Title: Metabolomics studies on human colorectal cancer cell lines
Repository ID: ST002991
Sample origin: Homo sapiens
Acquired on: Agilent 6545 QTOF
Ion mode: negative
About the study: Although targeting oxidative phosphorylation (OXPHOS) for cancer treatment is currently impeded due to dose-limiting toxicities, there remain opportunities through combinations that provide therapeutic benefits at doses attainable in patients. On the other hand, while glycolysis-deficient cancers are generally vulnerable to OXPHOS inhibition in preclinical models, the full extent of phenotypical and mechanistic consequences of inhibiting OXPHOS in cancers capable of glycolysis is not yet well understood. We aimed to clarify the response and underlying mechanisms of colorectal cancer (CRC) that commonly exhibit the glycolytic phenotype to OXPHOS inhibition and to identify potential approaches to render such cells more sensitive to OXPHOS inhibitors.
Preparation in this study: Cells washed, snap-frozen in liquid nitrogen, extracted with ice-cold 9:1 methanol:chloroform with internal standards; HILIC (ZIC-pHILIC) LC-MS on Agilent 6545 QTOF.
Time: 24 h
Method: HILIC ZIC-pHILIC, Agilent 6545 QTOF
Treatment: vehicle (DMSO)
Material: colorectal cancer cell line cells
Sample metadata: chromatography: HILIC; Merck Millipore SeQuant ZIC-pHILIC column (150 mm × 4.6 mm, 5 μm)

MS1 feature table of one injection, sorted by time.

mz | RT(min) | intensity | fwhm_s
513.164 | 30.34 | 4.2e3 | 7
251.049 | 30.34 | 4.1e3 | 24
517.855 | 30.34 | 3.8e3 | 5
666.831 | 30.34 | 3.7e3 | 13
648.025 | 30.34 | 3.7e3 | 66
379.931 | 30.34 | 3.3e3 | 36
617.165 | 30.34 | 3.2e3 | 47
451.102 | 30.34 | 3.2e3 | 11
373.105 | 30.34 | 3.0e3 | 30
665.833 | 30.34 | 2.8e3 | 11
224.020 | 30.34 | 2.7e3 | 18
808.139 | 30.34 | 2.7e3 | 7
66.010 | 30.34 | 2.6e3 | 31
257.942 | 30.34 | 2.5e3 | 9
109.942 | 30.34 | 2.4e3 | 3
617.609 | 30.34 | 2.2e3 | 5
146.025 | 30.36 | 1.1e4 | 132
451.078 | 30.36 | 4.8e3 | 105
77.970 | 30.36 | 4.0e3 | 9
508.063 | 30.36 | 3.4e3 | 24
635.076 | 30.36 | 3.3e3 | 66
234.956 | 30.36 | 3.1e3 | 18
376.030 | 30.36 | 3.0e3 | 18
563.858 | 30.36 | 2.5e3 | 8
651.099 | 30.36 | 2.4e3 | 8
648.053 | 30.36 | 2.2e3 | 6
268.029 | 30.37 | 4.3e3 | 122
99.926 | 30.37 | 3.6e3 | 28
77.981 | 30.37 | 2.4e3 | 7
247.457 | 30.38 | 5.5e3 | 7
614.848 | 30.39 | 2.2e3 | 14
146.040 | 30.40 | 5.6e3 | 123
560.898 | 30.40 | 4.9e3 | 6
692.825 | 30.40 | 2.6e3 | 26
301.931 | 30.42 | 2.7e3 | 20
254.002 | 30.42 | 2.3e3 | 7
283.264 | 30.43 | 1.0e4 | 96
255.233 | 30.48 | 1.1e4 | 88
255.252 | 30.48 | 6.4e3 | 77
247.451 | 30.48 | 5.3e3 | 9
302.949 | 30.48 | 2.2e3 | 25
250.994 | 30.48 | 2.1e3 | 3
424.913 | 30.49 | 2.3e3 | 28
283.283 | 30.50 | 5.1e3 | 78
344.062 | 30.50 | 2.1e3 | 3
256.236 | 30.55 | 2.9e3 | 53
391.097 | 30.55 | 2.9e3 | 8
254.014 | 30.56 | 2.3e3 | 3
141.924 | 30.56 | 2.3e3 | 26
581.960 | 30.57 | 2.5e3 | 81
981.013 | 30.60 | 4.1e3 | 47
342.047 | 30.61 | 2.3e3 | 14
985.003 | 30.63 | 5.4e3 | 96
794.951 | 30.66 | 5.4e3 | 80
807.991 | 30.66 | 2.9e3 | 109
188.036 | 30.66 | 2.1e3 | 9
346.936 | 30.67 | 2.7e3 | 39
594.989 | 30.67 | 2.6e3 | 15
164.003 | 30.70 | 3.0e3 | 37
265.148 | 30.70 | 2.2e3 | 14
498.979 | 30.72 | 3.1e3 | 6
419.080 | 30.73 | 3.2e3 | 114
469.945 | 30.73 | 3.1e3 | 33
560.901 | 30.75 | 4.5e3 | 9
165.036 | 30.75 | 2.7e3 | 21
354.081 | 30.76 | 2.2e3 | 14
433.068 | 30.77 | 4.5e3 | 66
135.985 | 30.78 | 2.1e3 | 22
434.124 | 30.79 | 4.4e3 | 7
141.924 | 30.79 | 2.9e3 | 18
224.019 | 30.79 | 2.6e3 | 23
347.105 | 30.82 | 3.4e3 | 20
326.052 | 30.82 | 3.1e3 | 12
347.125 | 30.82 | 2.4e3 | 17
938.006 | 30.83 | 3.5e3 | 92
345.939 | 30.83 | 2.1e3 | 32
391.095 | 30.84 | 2.9e3 | 28
828.991 | 30.85 | 3.3e3 | 132
138.020 | 30.85 | 2.9e3 | 49
239.158 | 30.85 | 2.4e3 | 16
188.035 | 30.85 | 2.2e3 | 16
231.005 | 30.87 | 4.9e3 | 13
330.980 | 30.88 | 5.0e3 | 10
599.600 | 30.88 | 2.3e3 | 21
283.284 | 30.90 | 3.9e3 | 16
326.035 | 30.91 | 5.2e3 | 7
560.902 | 30.91 | 4.6e3 | 13
262.988 | 30.91 | 3.2e3 | 40
166.070 | 30.91 | 2.1e3 | 48
224.021 | 30.92 | 2.7e3 | 9
498.979 | 30.93 | 2.7e3 | 4
635.077 | 30.93 | 2.4e3 | 7
357.932 | 30.93 | 2.2e3 | 47
163.988 | 30.94 | 6.3e3 | 32
247.454 | 30.94 | 4.5e3 | 7
517.067 | 30.94 | 2.5e3 | 14
164.984 | 30.96 | 1.1e4 | 37
302.928 | 30.96 | 2.9e3 | 8
281.003 | 30.98 | 3.8e3 | 18
251.034 | 30.98 | 3.4e3 | 5
